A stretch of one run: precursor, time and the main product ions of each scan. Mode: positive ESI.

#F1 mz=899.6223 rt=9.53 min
m=87.0443 h=634,
m=101.0965 h=70,
m=117.0947 h=152,
m=145.0870 h=103,
m=203.1299 h=126,
m=337.1009 h=73,
m=389.2528 h=63,
m=422.7564 h=80,
m=814.5403 h=74,
m=815.5652 h=81,
m=841.5784 h=103,
m=841.9478 h=130,
m=878.6033 h=215,
m=879.0931 h=273,
m=879.5981 h=302,
m=895.6162 h=183,
m=895.7124 h=90,
m=896.6382 h=205,
m=897.1635 h=66,
m=897.5652 h=92,
m=897.6365 h=153,
m=899.6271 h=1000

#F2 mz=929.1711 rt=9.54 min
m=99.0801 h=147,
m=117.0916 h=449,
m=175.1331 h=136,
m=331.2076 h=99,
m=389.2494 h=90,
m=445.2860 h=108,
m=447.2950 h=225,
m=505.3394 h=162,
m=563.3742 h=169,
m=621.4273 h=187,
m=622.4230 h=171,
m=679.4551 h=170,
m=680.4577 h=138,
m=737.5065 h=261,
m=738.5062 h=118,
m=795.5435 h=335,
m=845.1051 h=123,
m=853.5868 h=228,
m=911.6309 h=99,
m=926.6865 h=104,
m=927.1978 h=213,
m=929.1699 h=1000

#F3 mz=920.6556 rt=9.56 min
m=81.0321 h=258,
m=99.0807 h=391,
m=101.0967 h=404,
m=115.0753 h=323,
m=117.0910 h=1000,
m=157.1208 h=273,
m=175.1328 h=706,
m=215.1441 h=289,
m=233.1759 h=316,
m=244.1712 h=492,
m=273.1873 h=892,
m=302.2098 h=499,
m=302.7110 h=243,
m=331.2313 h=328,
m=447.2923 h=356,
m=505.3366 h=408,
m=563.3788 h=289,
m=621.4165 h=320,
m=679.4668 h=314,
m=796.5513 h=224,
m=853.5858 h=243,
m=917.1292 h=228

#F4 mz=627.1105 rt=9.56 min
m=81.0307 h=331,
m=101.0956 h=185,
m=108.0902 h=157,
m=117.0903 h=491,
m=175.1336 h=152,
m=215.1468 h=339,
m=233.1747 h=159,
m=244.1652 h=186,
m=247.8320 h=135,
m=248.1659 h=139,
m=273.1875 h=232,
m=286.8591 h=236,
m=305.8697 h=199,
m=325.2216 h=195,
m=371.2420 h=167,
m=380.2444 h=145,
m=389.2513 h=250,
m=447.2972 h=278,
m=467.3164 h=156,
m=496.3426 h=146,
m=621.4244 h=257,
m=625.5031 h=1000

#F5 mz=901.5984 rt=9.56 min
m=87.0437 h=136,
m=117.0922 h=17,
m=145.0888 h=34,
m=258.1638 h=18,
m=349.2588 h=18,
m=587.5430 h=16,
m=588.5440 h=18,
m=708.4674 h=15,
m=841.9267 h=15,
m=878.5941 h=75,
m=879.0971 h=73,
m=879.5969 h=69,
m=880.0767 h=15,
m=881.5866 h=19,
m=897.6328 h=25,
m=898.6216 h=16,
m=898.9909 h=23,
m=899.1261 h=270,
m=899.2925 h=23,
m=899.6257 h=363,
m=899.9549 h=20,
m=901.5997 h=1000

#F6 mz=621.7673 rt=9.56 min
m=81.0307 h=748,
m=117.0903 h=572,
m=137.1106 h=272,
m=175.1314 h=409,
m=186.1257 h=394,
m=215.1463 h=240,
m=227.2004 h=236,
m=248.1688 h=411,
m=267.1720 h=324,
m=273.1810 h=361,
m=325.2193 h=243,
m=380.2466 h=267,
m=380.7555 h=228,
m=389.2487 h=356,
m=409.2636 h=240,
m=438.2942 h=332,
m=447.2971 h=301,
m=496.8288 h=231,
m=505.3372 h=324,
m=563.3793 h=380,
m=619.3698 h=1000,
m=619.4363 h=673

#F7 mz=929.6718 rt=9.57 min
m=115.0740 h=63,
m=117.0904 h=97,
m=175.1335 h=82,
m=389.2530 h=87,
m=447.2919 h=93,
m=505.3361 h=99,
m=563.3716 h=113,
m=564.3813 h=59,
m=621.4180 h=126,
m=679.4641 h=111,
m=680.4604 h=63,
m=737.4997 h=175,
m=738.5074 h=63,
m=795.5491 h=102,
m=853.5865 h=66,
m=911.6153 h=64,
m=921.1609 h=59,
m=926.6919 h=107,
m=927.1960 h=90,
m=927.6887 h=92,
m=928.1664 h=72,
m=929.6710 h=1000

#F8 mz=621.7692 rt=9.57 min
m=81.0319 h=704,
m=99.0811 h=344,
m=101.0953 h=580,
m=115.0775 h=386,
m=117.0899 h=834,
m=186.1269 h=338,
m=215.1446 h=580,
m=244.1667 h=423,
m=247.8302 h=640,
m=248.1667 h=302,
m=267.1817 h=428,
m=273.1848 h=580,
m=302.2114 h=479,
m=331.2198 h=324,
m=380.2434 h=479,
m=389.2534 h=304,
m=409.2660 h=493,
m=447.2911 h=521,
m=467.3040 h=307,
m=496.3363 h=406,
m=619.3680 h=1000,
m=619.4312 h=589

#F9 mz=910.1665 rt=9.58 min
m=87.0439 h=414,
m=99.0807 h=314,
m=108.0887 h=149,
m=115.0734 h=403,
m=117.0907 h=924,
m=137.1069 h=343,
m=157.1219 h=287,
m=159.1378 h=281,
m=166.1282 h=157,
m=175.1335 h=1000,
m=204.1580 h=424,
m=215.1606 h=173,
m=233.1737 h=646,
m=291.2183 h=492,
m=291.7152 h=243,
m=309.2141 h=140,
m=320.7374 h=146,
m=349.2575 h=192,
m=367.2763 h=184,
m=389.2564 h=151,
m=425.3036 h=135,
m=874.1072 h=162

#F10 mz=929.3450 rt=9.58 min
m=101.1161 h=55,
m=117.1139 h=166,
m=157.1529 h=53,
m=175.1666 h=122,
m=233.2220 h=107,
m=302.2652 h=57,
m=331.2859 h=58,
m=389.3287 h=66,
m=447.3807 h=98,
m=505.4357 h=79,
m=563.4837 h=112,
m=621.5364 h=95,
m=679.5864 h=112,
m=680.5917 h=63,
m=737.6416 h=128,
m=738.6425 h=61,
m=795.6942 h=75,
m=853.7535 h=84,
m=920.8237 h=64,
m=926.8643 h=100,
m=927.3622 h=68,
m=929.3467 h=1000

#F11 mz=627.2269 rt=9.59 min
m=117.1135 h=455,
m=157.1525 h=167,
m=175.1687 h=248,
m=186.1612 h=219,
m=215.1900 h=265,
m=247.8784 h=341,
m=248.2141 h=142,
m=267.2301 h=135,
m=273.2344 h=287,
m=286.9167 h=143,
m=302.2746 h=152,
m=305.9298 h=224,
m=313.2580 h=205,
m=317.2342 h=152,
m=389.3247 h=163,
m=447.3721 h=209,
m=467.8996 h=148,
m=505.4282 h=311,
m=513.3495 h=135,
m=563.4838 h=269,
m=621.5401 h=352,
m=625.6201 h=1000

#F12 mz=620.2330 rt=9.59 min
m=81.0467 h=929,
m=99.0998 h=1000,
m=117.1108 h=870,
m=175.1655 h=845,
m=215.1879 h=604,
m=227.2447 h=435,
m=244.2125 h=803,
m=247.8789 h=654,
m=267.2299 h=658,
m=273.2457 h=431,
m=331.2862 h=612,
m=371.3119 h=576,
m=389.3266 h=629,
m=409.3471 h=700,
m=409.8490 h=442,
m=438.3716 h=583,
m=447.3784 h=474,
m=467.3987 h=703,
m=496.4225 h=463,
m=505.4368 h=428,
m=563.4895 h=484,
m=617.5191 h=541

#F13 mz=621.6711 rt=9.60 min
m=81.0613 h=509,
m=99.1178 h=441,
m=117.1370 h=722,
m=175.1997 h=469,
m=186.1953 h=676,
m=215.2257 h=393,
m=228.9065 h=307,
m=247.9247 h=1000,
m=248.2601 h=264,
m=267.2798 h=406,
m=273.2898 h=297,
m=302.3210 h=260,
m=380.3912 h=246,
m=389.3979 h=258,
m=409.4236 h=457,
m=438.4572 h=452,
m=447.4617 h=383,
m=467.4866 h=301,
m=505.5266 h=291,
m=618.9776 h=363,
m=619.6004 h=946,
m=619.6611 h=362

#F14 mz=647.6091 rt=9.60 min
m=337.2334 h=1000,
m=338.2387 h=79,
m=644.6648 h=35,
m=645.7229 h=31,
m=647.6109 h=501

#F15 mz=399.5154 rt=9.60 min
m=82.9755 h=124,
m=83.1176 h=309,
m=97.1007 h=1000,
m=98.1049 h=117,
m=109.1068 h=358,
m=110.1091 h=111,
m=123.1237 h=259,
m=153.1471 h=191,
m=159.1769 h=154,
m=188.0695 h=167,
m=190.9784 h=228,
m=199.1488 h=167,
m=201.2424 h=198,
m=203.2200 h=259,
m=232.0222 h=173,
m=243.1815 h=142,
m=255.2815 h=161,
m=272.3377 h=142,
m=353.3690 h=241,
m=394.7682 h=124,
m=397.4408 h=364,
m=397.4845 h=124

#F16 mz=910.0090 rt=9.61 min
m=87.0759 h=342,
m=99.1187 h=321,
m=101.1352 h=195,
m=115.1183 h=316,
m=117.1364 h=1000,
m=137.1579 h=185,
m=157.1803 h=392,
m=159.1951 h=297,
m=175.1991 h=646,
m=233.2647 h=940,
m=233.7644 h=138,
m=235.2482 h=126,
m=262.2959 h=204,
m=263.2987 h=157,
m=291.3236 h=276,
m=291.8266 h=169,
m=321.3663 h=133,
m=349.3961 h=171,
m=367.4040 h=133,
m=407.4599 h=195,
m=613.1247 h=126,
m=863.8983 h=178

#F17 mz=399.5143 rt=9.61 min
m=81.1020 h=260,
m=83.0804 h=250,
m=97.1030 h=698,
m=109.1039 h=1000,
m=110.1139 h=583,
m=134.0237 h=250,
m=137.1815 h=292,
m=145.1627 h=583,
m=175.2175 h=333,
m=199.1525 h=531,
m=229.2883 h=250,
m=237.2087 h=271,
m=241.2864 h=312,
m=245.2745 h=333,
m=299.2742 h=656,
m=328.3326 h=281,
m=337.2190 h=375,
m=353.9480 h=260,
m=372.2693 h=385,
m=379.9757 h=281,
m=397.4500 h=479,
m=397.4845 h=677

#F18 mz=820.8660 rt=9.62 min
m=115.1161 h=89,
m=117.1374 h=104,
m=137.1606 h=86,
m=157.1817 h=62,
m=158.1891 h=55,
m=167.1372 h=59,
m=206.2219 h=94,
m=264.2832 h=60,
m=307.3258 h=55,
m=337.2331 h=162,
m=483.4968 h=67,
m=764.4883 h=105,
m=764.8221 h=173,
m=765.1447 h=63,
m=765.4962 h=104,
m=797.8463 h=110,
m=816.8799 h=160,
m=817.9105 h=60,
m=818.2213 h=68,
m=818.3846 h=356,
m=818.8953 h=299,
m=820.8684 h=1000

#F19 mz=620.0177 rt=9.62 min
m=81.0612 h=834,
m=117.1355 h=371,
m=175.1998 h=276,
m=186.1945 h=702,
m=215.2331 h=414,
m=244.2647 h=270,
m=247.9232 h=1000,
m=248.2583 h=494,
m=267.2801 h=564,
m=302.3235 h=408,
m=380.3934 h=331,
m=389.4008 h=604,
m=400.4171 h=396,
m=409.4235 h=656,
m=438.4505 h=334,
m=447.4626 h=797,
m=467.4876 h=347,
m=496.5082 h=270,
m=497.0241 h=294,
m=505.5250 h=653,
m=564.6063 h=285,
m=617.6388 h=307

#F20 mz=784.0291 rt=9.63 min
m=81.0485 h=118,
m=87.0600 h=338,
m=99.0991 h=93,
m=157.1518 h=101,
m=175.1665 h=96,
m=313.2567 h=100,
m=337.1757 h=121,
m=380.3174 h=82,
m=505.4365 h=83,
m=554.5071 h=80,
m=562.4598 h=75,
m=563.4830 h=96,
m=679.5878 h=72,
m=738.6527 h=82,
m=780.0425 h=121,
m=780.6624 h=145,
m=781.3557 h=235,
m=781.6692 h=148,
m=781.7737 h=119,
m=782.0209 h=214,
m=782.3676 h=241,
m=784.0214 h=1000

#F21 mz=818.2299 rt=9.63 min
m=99.0974 h=288,
m=117.1066 h=102,
m=157.1529 h=352,
m=177.1502 h=87,
m=337.1704 h=144,
m=367.1780 h=129,
m=369.3120 h=97,
m=565.4874 h=87,
m=727.6738 h=100,
m=764.3486 h=350,
m=764.6827 h=263,
m=765.0073 h=206,
m=765.3478 h=102,
m=798.2045 h=159,
m=814.6932 h=822,
m=815.1876 h=750,
m=815.7224 h=1000,
m=816.1389 h=216,
m=816.2082 h=761,
m=816.3389 h=108,
m=816.6987 h=220,
m=818.2316 h=671

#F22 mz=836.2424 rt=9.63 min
m=87.0591 h=158,
m=99.0990 h=282,
m=115.0967 h=106,
m=117.1133 h=160,
m=157.1535 h=182,
m=175.1660 h=111,
m=186.1631 h=132,
m=215.2117 h=96,
m=233.2175 h=178,
m=325.2838 h=96,
m=337.1697 h=257,
m=363.9778 h=104,
m=389.3436 h=99,
m=545.4692 h=120,
m=554.4754 h=168,
m=783.0104 h=122,
m=832.7260 h=109,
m=833.2533 h=269,
m=833.7625 h=271,
m=834.2593 h=264,
m=834.7253 h=114,
m=836.2419 h=1000

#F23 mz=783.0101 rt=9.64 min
m=81.0466 h=283,
m=87.0606 h=641,
m=99.1004 h=243,
m=117.1136 h=362,
m=175.1657 h=254,
m=177.1435 h=221,
m=206.1815 h=192,
m=255.2108 h=163,
m=264.7422 h=178,
m=313.2610 h=214,
m=331.2986 h=170,
m=351.2972 h=210,
m=401.3741 h=170,
m=487.4189 h=181,
m=505.4261 h=243,
m=622.5362 h=203,
m=768.0076 h=196,
m=779.1423 h=167,
m=779.6774 h=434,
m=780.0355 h=308,
m=781.3464 h=398,
m=783.0108 h=1000

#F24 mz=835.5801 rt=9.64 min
m=81.0311 h=88,
m=87.0465 h=131,
m=99.0823 h=165,
m=117.0899 h=207,
m=157.1219 h=139,
m=215.1602 h=73,
m=233.1721 h=76,
m=244.1623 h=70,
m=438.2884 h=99,
m=447.2882 h=115,
m=467.3090 h=70,
m=525.3513 h=141,
m=554.3741 h=86,
m=554.8811 h=80,
m=670.4556 h=80,
m=679.4589 h=99,
m=782.8551 h=95,
m=784.1982 h=74,
m=831.5956 h=77,
m=833.1139 h=139,
m=833.5991 h=158,
m=835.5818 h=1000

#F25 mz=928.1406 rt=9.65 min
m=87.0435 h=667,
m=99.0805 h=349,
m=117.0915 h=619,
m=175.1331 h=479,
m=233.1757 h=359,
m=389.2514 h=349,
m=447.2946 h=353,
m=448.2926 h=235,
m=505.3350 h=566,
m=563.3785 h=841,
m=621.4164 h=1000,
m=679.4623 h=529,
m=737.5045 h=891,
m=738.5002 h=292,
m=795.5427 h=684,
m=796.5446 h=316,
m=853.5843 h=316,
m=907.6027 h=366,
m=908.1239 h=340,
m=911.6315 h=353,
m=925.6521 h=281,
m=928.1411 h=636

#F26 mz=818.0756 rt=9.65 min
m=99.0805 h=189,
m=117.0926 h=299,
m=157.1226 h=147,
m=177.1259 h=96,
m=233.1847 h=248,
m=305.8796 h=100,
m=671.4501 h=96,
m=764.5386 h=223,
m=764.8669 h=127,
m=765.8354 h=108,
m=768.5290 h=235,
m=791.5261 h=110,
m=792.0127 h=127,
m=797.5569 h=140,
m=798.0651 h=150,
m=814.5399 h=1000,
m=815.0406 h=402,
m=815.5053 h=181,
m=815.5605 h=711,
m=816.0609 h=495,
m=816.5586 h=471,
m=818.0754 h=735

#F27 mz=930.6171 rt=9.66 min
m=87.0436 h=106,
m=99.0796 h=67,
m=117.0899 h=83,
m=175.1316 h=54,
m=233.1772 h=77,
m=389.2574 h=57,
m=447.2930 h=73,
m=505.3367 h=98,
m=621.4272 h=74,
m=679.4598 h=105,
m=737.5080 h=76,
m=738.5150 h=62,
m=795.5412 h=69,
m=796.5436 h=54,
m=853.5862 h=62,
m=908.1200 h=95,
m=908.6154 h=79,
m=911.6231 h=55,
m=926.6660 h=57,
m=928.1442 h=322,
m=928.6437 h=245,
m=930.6227 h=1000

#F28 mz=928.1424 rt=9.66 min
m=87.0437 h=490,
m=99.0826 h=232,
m=175.1321 h=191,
m=244.1670 h=213,
m=389.2484 h=263,
m=429.2791 h=192,
m=447.3028 h=217,
m=505.3346 h=310,
m=563.3781 h=400,
m=621.4220 h=414,
m=622.4196 h=248,
m=679.4669 h=560,
m=680.4611 h=296,
m=737.5061 h=430,
m=738.5045 h=204,
m=795.5413 h=371,
m=853.5776 h=289,
m=907.6120 h=392,
m=908.1165 h=257,
m=908.6093 h=270,
m=911.6306 h=211,
m=928.1400 h=1000

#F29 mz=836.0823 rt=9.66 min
m=81.0294 h=75,
m=99.0798 h=120,
m=117.0891 h=127,
m=157.1229 h=111,
m=215.1673 h=78,
m=233.1775 h=59,
m=267.1846 h=107,
m=306.2313 h=58,
m=389.2396 h=73,
m=447.3013 h=94,
m=467.3086 h=91,
m=505.3347 h=67,
m=525.3481 h=77,
m=670.4560 h=60,
m=783.1931 h=93,
m=783.5299 h=82,
m=783.8738 h=128,
m=795.5347 h=65,
m=833.1064 h=135,
m=833.5673 h=94,
m=833.6084 h=73,
m=836.0837 h=1000

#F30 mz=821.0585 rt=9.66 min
m=81.0290 h=56,
m=99.0798 h=48,
m=115.0740 h=96,
m=117.0944 h=123,
m=157.1216 h=96,
m=175.1337 h=60,
m=206.1404 h=144,
m=215.1612 h=77,
m=337.1071 h=103,
m=623.4808 h=46,
m=764.1899 h=141,
m=764.5306 h=131,
m=764.8688 h=53,
m=797.5569 h=134,
m=798.0461 h=113,
m=817.5544 h=64,
m=817.6553 h=46,
m=818.0771 h=250,
m=818.5790 h=323,
m=818.6711 h=46,
m=819.0809 h=227,
m=821.0574 h=1000

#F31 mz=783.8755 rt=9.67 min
m=87.0446 h=150,
m=101.0950 h=62,
m=117.0903 h=105,
m=139.0723 h=66,
m=157.1208 h=78,
m=175.1300 h=83,
m=203.1320 h=106,
m=229.1461 h=62,
m=325.2298 h=67,
m=337.1092 h=66,
m=345.2411 h=62,
m=445.2335 h=76,
m=447.2875 h=61,
m=467.3087 h=75,
m=780.5113 h=76,
m=780.5572 h=79,
m=781.2011 h=187,
m=781.5231 h=165,
m=781.5594 h=222,
m=781.8762 h=211,
m=782.2228 h=350,
m=783.8729 h=1000

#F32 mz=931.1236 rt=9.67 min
m=87.0441 h=95,
m=101.0966 h=31,
m=117.0904 h=53,
m=175.1351 h=31,
m=186.1258 h=32,
m=505.3424 h=45,
m=563.3727 h=40,
m=621.4194 h=84,
m=679.4598 h=63,
m=737.4993 h=47,
m=795.5410 h=60,
m=796.5420 h=40,
m=907.6176 h=82,
m=908.1185 h=85,
m=908.6078 h=30,
m=911.6040 h=31,
m=911.6473 h=38,
m=927.7039 h=34,
m=928.1438 h=380,
m=928.6508 h=317,
m=929.1621 h=544,
m=931.1234 h=1000

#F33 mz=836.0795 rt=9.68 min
m=87.0455 h=81,
m=99.0809 h=123,
m=117.0910 h=79,
m=157.1035 h=64,
m=157.1227 h=119,
m=175.1329 h=70,
m=215.1483 h=72,
m=244.1665 h=83,
m=264.1821 h=61,
m=337.1036 h=58,
m=380.2469 h=60,
m=438.2875 h=94,
m=496.8332 h=58,
m=505.3370 h=98,
m=783.1894 h=70,
m=783.8753 h=67,
m=795.5372 h=85,
m=833.0975 h=234,
m=833.2418 h=61,
m=833.5983 h=189,
m=834.1028 h=126,
m=836.0804 h=1000

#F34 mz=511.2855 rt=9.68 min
m=89.0614 h=60,
m=142.9388 h=1000,
m=160.9638 h=48,
m=226.2128 h=69,
m=229.1433 h=45,
m=253.2700 h=140,
m=254.2482 h=464,
m=255.2462 h=53,
m=256.2532 h=55,
m=270.3343 h=52,
m=271.2785 h=92,
m=272.2818 h=50,
m=281.2937 h=64,
m=282.2802 h=612,
m=283.2801 h=117,
m=299.3036 h=97,
m=300.3005 h=48,
m=310.3100 h=68,
m=508.5871 h=137,
m=509.2581 h=75,
m=509.5070 h=875,
m=509.5888 h=303

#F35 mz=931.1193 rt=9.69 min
m=81.0302 h=21,
m=87.0441 h=102,
m=99.0796 h=17,
m=117.0918 h=21,
m=200.1205 h=18,
m=203.1275 h=20,
m=233.1729 h=19,
m=244.1649 h=20,
m=313.1988 h=20,
m=389.2511 h=24,
m=447.2954 h=17,
m=563.3719 h=25,
m=679.4547 h=21,
m=737.4968 h=26,
m=907.6144 h=60,
m=908.1194 h=68,
m=908.6142 h=44,
m=911.6180 h=22,
m=928.1432 h=277,
m=928.6461 h=216,
m=929.1583 h=297,
m=931.1212 h=1000

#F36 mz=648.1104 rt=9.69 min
m=81.0313 h=75,
m=115.0724 h=32,
m=117.0884 h=55,
m=186.1246 h=38,
m=215.1468 h=35,
m=247.8297 h=39,
m=273.1870 h=33,
m=337.1054 h=1000,
m=338.1107 h=115,
m=361.2300 h=31,
m=648.1085 h=682

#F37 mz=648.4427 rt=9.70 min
m=99.0771 h=35,
m=117.0908 h=56,
m=186.1210 h=65,
m=215.1462 h=45,
m=228.8145 h=31,
m=234.1799 h=31,
m=291.2173 h=39,
m=305.8773 h=49,
m=337.1055 h=1000,
m=338.1150 h=92,
m=389.2513 h=33,
m=646.4535 h=36,
m=646.9374 h=55,
m=648.4427 h=758

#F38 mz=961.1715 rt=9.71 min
m=117.0873 h=63,
m=186.1225 h=27,
m=337.1054 h=69,
m=389.2517 h=31,
m=563.3820 h=29,
m=621.4247 h=39,
m=735.4655 h=23,
m=737.5274 h=35,
m=853.5794 h=24,
m=930.6450 h=24,
m=931.1255 h=32,
m=957.1756 h=67,
m=957.3093 h=26,
m=957.6620 h=33,
m=958.0000 h=28,
m=958.1937 h=137,
m=958.4253 h=24,
m=958.6875 h=140,
m=959.0171 h=26,
m=959.1870 h=120,
m=959.6574 h=333,
m=961.1699 h=1000

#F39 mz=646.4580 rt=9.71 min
m=81.0308 h=72,
m=115.9639 h=64,
m=117.0903 h=79,
m=157.1042 h=83,
m=186.1262 h=111,
m=215.1434 h=57,
m=228.8175 h=61,
m=233.1736 h=65,
m=247.8327 h=51,
m=273.1915 h=94,
m=286.8583 h=48,
m=305.8862 h=47,
m=337.1062 h=1000,
m=338.1084 h=89,
m=389.2493 h=73,
m=447.2886 h=63,
m=587.5647 h=68,
m=608.4315 h=72,
m=621.4264 h=50,
m=640.4393 h=50,
m=643.4651 h=56,
m=646.4531 h=136

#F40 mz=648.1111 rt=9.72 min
m=81.0300 h=33,
m=99.0811 h=32,
m=117.0898 h=72,
m=175.1337 h=28,
m=186.1222 h=33,
m=215.1480 h=31,
m=247.8330 h=39,
m=267.1815 h=64,
m=337.1055 h=809,
m=338.1051 h=84,
m=380.2452 h=24,
m=467.3202 h=30,
m=608.4207 h=35,
m=646.4413 h=37,
m=648.1109 h=1000

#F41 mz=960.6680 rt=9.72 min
m=87.0461 h=29,
m=101.0984 h=30,
m=117.0913 h=19,
m=175.1327 h=31,
m=273.1815 h=23,
m=337.1044 h=40,
m=503.3228 h=21,
m=505.3352 h=21,
m=563.3745 h=22,
m=621.4355 h=19,
m=679.4647 h=36,
m=737.5005 h=21,
m=795.5444 h=25,
m=853.5827 h=21,
m=911.6363 h=23,
m=956.6807 h=25,
m=957.1940 h=32,
m=957.6718 h=60,
m=958.1840 h=90,
m=958.6914 h=216,
m=958.7783 h=22,
m=960.6662 h=1000

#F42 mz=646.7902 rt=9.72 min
m=81.0305 h=126,
m=81.0689 h=68,
m=115.9628 h=63,
m=117.0908 h=150,
m=157.1205 h=83,
m=175.1340 h=110,
m=186.1244 h=83,
m=213.9293 h=73,
m=215.1451 h=93,
m=244.1643 h=87,
m=267.1790 h=79,
m=273.1930 h=87,
m=302.2156 h=66,
m=313.1973 h=63,
m=331.2125 h=67,
m=337.1071 h=1000,
m=389.2527 h=100,
m=447.3065 h=62,
m=583.3961 h=61,
m=621.4096 h=69,
m=643.4584 h=78,
m=646.7868 h=86

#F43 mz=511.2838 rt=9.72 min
m=142.9398 h=1000,
m=144.9361 h=53,
m=160.9449 h=61,
m=243.2455 h=77,
m=253.2713 h=81,
m=254.2495 h=458,
m=255.2525 h=50,
m=271.2745 h=124,
m=281.2974 h=146,
m=282.2803 h=515,
m=283.2855 h=171,
m=299.3083 h=163,
m=300.3165 h=66,
m=310.3140 h=90,
m=428.2509 h=46,
m=508.5403 h=60,
m=508.5880 h=349,
m=509.2521 h=80,
m=509.4264 h=46,
m=509.5075 h=706,
m=509.5862 h=205,
m=511.2874 h=231

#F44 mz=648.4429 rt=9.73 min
m=81.0310 h=33,
m=99.0802 h=37,
m=117.0897 h=55,
m=186.1215 h=46,
m=215.1450 h=42,
m=233.1755 h=31,
m=244.1664 h=30,
m=247.8326 h=55,
m=254.9611 h=32,
m=267.1813 h=48,
m=273.1921 h=30,
m=305.8748 h=40,
m=306.2066 h=26,
m=337.1066 h=754,
m=338.1079 h=108,
m=380.2482 h=24,
m=389.2476 h=23,
m=621.4226 h=35,
m=646.4338 h=48,
m=646.7917 h=36,
m=646.9398 h=24,
m=648.4446 h=1000

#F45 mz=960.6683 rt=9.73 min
m=87.0435 h=18,
m=117.0930 h=24,
m=175.1338 h=20,
m=233.1764 h=30,
m=331.2118 h=16,
m=389.2521 h=25,
m=505.3341 h=38,
m=506.3314 h=15,
m=561.3565 h=17,
m=563.3736 h=31,
m=621.4190 h=33,
m=677.4438 h=17,
m=679.4608 h=26,
m=680.4566 h=17,
m=737.4997 h=19,
m=911.6343 h=19,
m=957.1803 h=21,
m=957.6752 h=20,
m=957.9982 h=22,
m=958.1906 h=140,
m=958.6871 h=145,
m=960.6685 h=1000

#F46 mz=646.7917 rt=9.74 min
m=81.0295 h=83,
m=99.0813 h=85,
m=115.9654 h=80,
m=117.0898 h=214,
m=157.1275 h=75,
m=175.1363 h=123,
m=186.1237 h=128,
m=215.1506 h=108,
m=233.1745 h=90,
m=244.1712 h=105,
m=247.8297 h=124,
m=248.1670 h=69,
m=306.2061 h=81,
m=325.2236 h=135,
m=337.1076 h=1000,
m=389.2538 h=133,
m=438.2883 h=85,
m=447.3043 h=105,
m=563.3823 h=92,
m=608.4310 h=126,
m=641.1210 h=79,
m=646.7947 h=115

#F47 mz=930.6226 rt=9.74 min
m=87.0442 h=154,
m=99.0779 h=21,
m=117.0946 h=52,
m=417.2471 h=31,
m=621.4214 h=25,
m=823.5346 h=21,
m=853.5894 h=20,
m=878.5954 h=20,
m=879.0944 h=23,
m=907.6167 h=104,
m=908.1228 h=119,
m=908.6219 h=73,
m=909.0953 h=31,
m=911.6396 h=21,
m=926.1652 h=27,
m=926.6594 h=47,
m=928.0350 h=24,
m=928.1478 h=191,
m=928.4775 h=23,
m=928.5580 h=26,
m=928.6511 h=297,
m=930.6219 h=1000

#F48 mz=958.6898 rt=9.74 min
m=99.0802 h=155,
m=115.0760 h=116,
m=117.0924 h=174,
m=175.1350 h=178,
m=273.1939 h=109,
m=302.2138 h=89,
m=313.1920 h=90,
m=389.2494 h=92,
m=447.2887 h=168,
m=505.3327 h=204,
m=563.3764 h=385,
m=564.3869 h=132,
m=621.4226 h=292,
m=622.4243 h=149,
m=679.4604 h=215,
m=737.5224 h=124,
m=797.5569 h=90,
m=853.5825 h=144,
m=955.7283 h=139,
m=956.2165 h=218,
m=957.1596 h=161,
m=958.6912 h=1000

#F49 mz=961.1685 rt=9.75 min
m=115.0746 h=12,
m=117.0905 h=29,
m=175.1326 h=17,
m=233.1741 h=18,
m=350.2586 h=12,
m=563.3740 h=19,
m=621.4135 h=17,
m=622.4248 h=18,
m=679.4675 h=17,
m=737.4873 h=14,
m=795.5473 h=24,
m=957.1836 h=15,
m=957.6857 h=24,
m=958.0045 h=15,
m=958.0983 h=12,
m=958.1906 h=170,
m=958.6887 h=197,
m=958.9063 h=13,
m=959.1958 h=113,
m=959.5508 h=15,
m=959.6627 h=131,
m=961.1694 h=1000

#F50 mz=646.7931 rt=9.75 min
m=81.0297 h=127,
m=117.0915 h=227,
m=175.1359 h=162,
m=186.1238 h=83,
m=215.1467 h=152,
m=233.1729 h=185,
m=247.8334 h=327,
m=267.1766 h=83,
m=306.2063 h=99,
m=313.1999 h=122,
m=325.2259 h=241,
m=337.1040 h=1000,
m=351.2288 h=98,
m=402.9480 h=104,
m=409.2714 h=149,
m=438.2899 h=143,
m=447.2874 h=262,
m=505.3340 h=126,
m=563.3808 h=198,
m=621.4196 h=126

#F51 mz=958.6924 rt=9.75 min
m=99.0800 h=65,
m=117.0911 h=216,
m=175.1339 h=145,
m=447.2909 h=82,
m=563.3699 h=135,
m=564.3798 h=74,
m=619.4116 h=68,
m=621.4243 h=120,
m=679.4577 h=160,
m=680.4564 h=74,
m=737.5009 h=106,
m=795.5530 h=153,
m=796.5401 h=64,
m=853.5826 h=127,
m=854.5927 h=64,
m=911.6215 h=69,
m=949.6875 h=65,
m=955.7125 h=155,
m=956.2062 h=102,
m=956.7141 h=71,
m=957.1894 h=108,
m=958.6949 h=1000

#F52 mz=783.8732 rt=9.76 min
m=81.0285 h=43,
m=87.0426 h=55,
m=99.0810 h=38,
m=117.0885 h=83,
m=233.1745 h=37,
m=247.8325 h=35,
m=389.2560 h=34,
m=421.9598 h=37,
m=438.2829 h=36,
m=447.2932 h=37,
m=496.3296 h=72,
m=525.8484 h=36,
m=583.8979 h=46,
m=737.4996 h=89,
m=776.5499 h=36,
m=780.5527 h=33,
m=781.2115 h=99,
m=781.5394 h=121,
m=781.7783 h=37,
m=781.8881 h=183,
m=782.2224 h=311,
m=783.8742 h=1000

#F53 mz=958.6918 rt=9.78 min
m=87.0438 h=98,
m=99.0786 h=52,
m=117.0908 h=70,
m=175.1336 h=80,
m=313.1952 h=48,
m=447.2908 h=166,
m=505.3389 h=122,
m=563.3769 h=94,
m=621.4163 h=121,
m=679.4594 h=133,
m=737.5051 h=129,
m=738.5037 h=75,
m=795.5500 h=114,
m=796.5394 h=51,
m=853.5767 h=121,
m=911.6340 h=96,
m=912.6359 h=48,
m=955.7030 h=111,
m=956.1940 h=70,
m=956.7229 h=85,
m=957.1652 h=100,
m=958.6892 h=1000

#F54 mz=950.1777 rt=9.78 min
m=99.0809 h=583,
m=101.0956 h=514,
m=115.0730 h=380,
m=117.0901 h=1000,
m=157.1218 h=335,
m=175.1317 h=576,
m=186.1295 h=309,
m=215.1431 h=613,
m=233.1795 h=458,
m=244.1666 h=528,
m=273.1884 h=781,
m=291.2175 h=439,
m=302.2105 h=434,
m=331.2297 h=333,
m=447.2898 h=434,
m=505.3317 h=408,
m=563.3753 h=465,
m=621.4222 h=436,
m=679.4592 h=509,
m=737.5038 h=531,
m=853.5980 h=283,
m=946.1376 h=483

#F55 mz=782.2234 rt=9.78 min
m=81.0310 h=290,
m=87.0444 h=461,
m=182.1356 h=274,
m=233.1777 h=303,
m=247.8291 h=278,
m=325.2207 h=325,
m=363.9076 h=382,
m=371.2438 h=328,
m=447.2945 h=369,
m=505.3328 h=284,
m=525.3492 h=344,
m=554.3711 h=287,
m=621.4224 h=300,
m=679.4707 h=435,
m=680.4624 h=341,
m=737.5010 h=290,
m=778.5344 h=388,
m=779.5242 h=745,
m=780.2478 h=375,
m=780.5177 h=303,
m=780.5634 h=417,
m=782.2239 h=1000

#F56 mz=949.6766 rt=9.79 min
m=99.0819 h=472,
m=101.0958 h=639,
m=117.0913 h=1000,
m=157.1241 h=405,
m=175.1335 h=616,
m=186.1293 h=455,
m=233.1735 h=821,
m=244.1694 h=692,
m=273.1850 h=763,
m=302.2084 h=575,
m=331.2286 h=431,
m=389.2627 h=405,
m=447.2933 h=613,
m=505.3392 h=613,
m=621.4133 h=686,
m=679.4658 h=745,
m=737.5023 h=402,
m=795.5414 h=742,
m=796.5465 h=501,
m=945.6350 h=754,
m=946.1417 h=540,
m=946.6498 h=718

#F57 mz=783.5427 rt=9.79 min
m=81.0309 h=51,
m=87.0437 h=49,
m=99.0781 h=52,
m=117.0902 h=61,
m=157.1224 h=45,
m=166.1340 h=47,
m=175.1357 h=47,
m=200.1251 h=37,
m=438.2865 h=45,
m=447.2983 h=40,
m=467.3056 h=46,
m=505.3343 h=48,
m=563.3732 h=43,
m=621.4185 h=41,
m=670.9596 h=46,
m=737.4930 h=40,
m=779.5275 h=57,
m=780.5675 h=48,
m=781.2010 h=70,
m=781.5369 h=88,
m=781.8803 h=174,
m=783.5391 h=1000

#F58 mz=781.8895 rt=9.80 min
m=87.0446 h=321,
m=99.0793 h=235,
m=117.0900 h=600,
m=175.1344 h=232,
m=186.1217 h=321,
m=233.1779 h=316,
m=325.2232 h=363,
m=383.2638 h=274,
m=438.7934 h=237,
m=447.2902 h=318,
m=496.3237 h=254,
m=505.3375 h=402,
m=563.3820 h=285,
m=583.3959 h=279,
m=621.4269 h=209,
m=679.4537 h=346,
m=719.5057 h=279,
m=777.5369 h=271,
m=778.5383 h=293,
m=779.5332 h=332,
m=781.8788 h=1000

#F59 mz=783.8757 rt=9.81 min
m=87.0436 h=86,
m=99.0825 h=50,
m=115.0756 h=44,
m=117.0910 h=79,
m=175.1353 h=42,
m=186.1243 h=64,
m=244.1657 h=48,
m=267.1812 h=49,
m=325.2231 h=76,
m=337.1146 h=38,
m=438.2839 h=58,
m=445.2332 h=42,
m=467.3233 h=44,
m=496.8335 h=39,
m=525.8478 h=45,
m=641.4359 h=45,
m=737.5035 h=89,
m=781.2147 h=87,
m=781.5421 h=92,
m=781.8882 h=147,
m=782.2270 h=293,
m=783.8772 h=1000

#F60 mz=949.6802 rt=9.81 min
m=87.0439 h=323,
m=99.0797 h=257,
m=117.0906 h=1000,
m=157.1246 h=524,
m=175.1325 h=690,
m=186.1246 h=394,
m=215.1484 h=314,
m=233.1749 h=441,
m=244.1679 h=322,
m=273.1920 h=280,
m=302.2072 h=305,
m=302.7113 h=245,
m=331.2281 h=352,
m=389.2513 h=334,
m=563.3727 h=277,
m=621.4197 h=360,
m=679.4536 h=361,
m=737.5027 h=400,
m=795.5456 h=539,
m=911.6290 h=312,
m=945.6544 h=489,
m=946.1329 h=262

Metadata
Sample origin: Homo sapiens
Instrument: maXis
Material: feces
Project: Danone fermentation study
Repository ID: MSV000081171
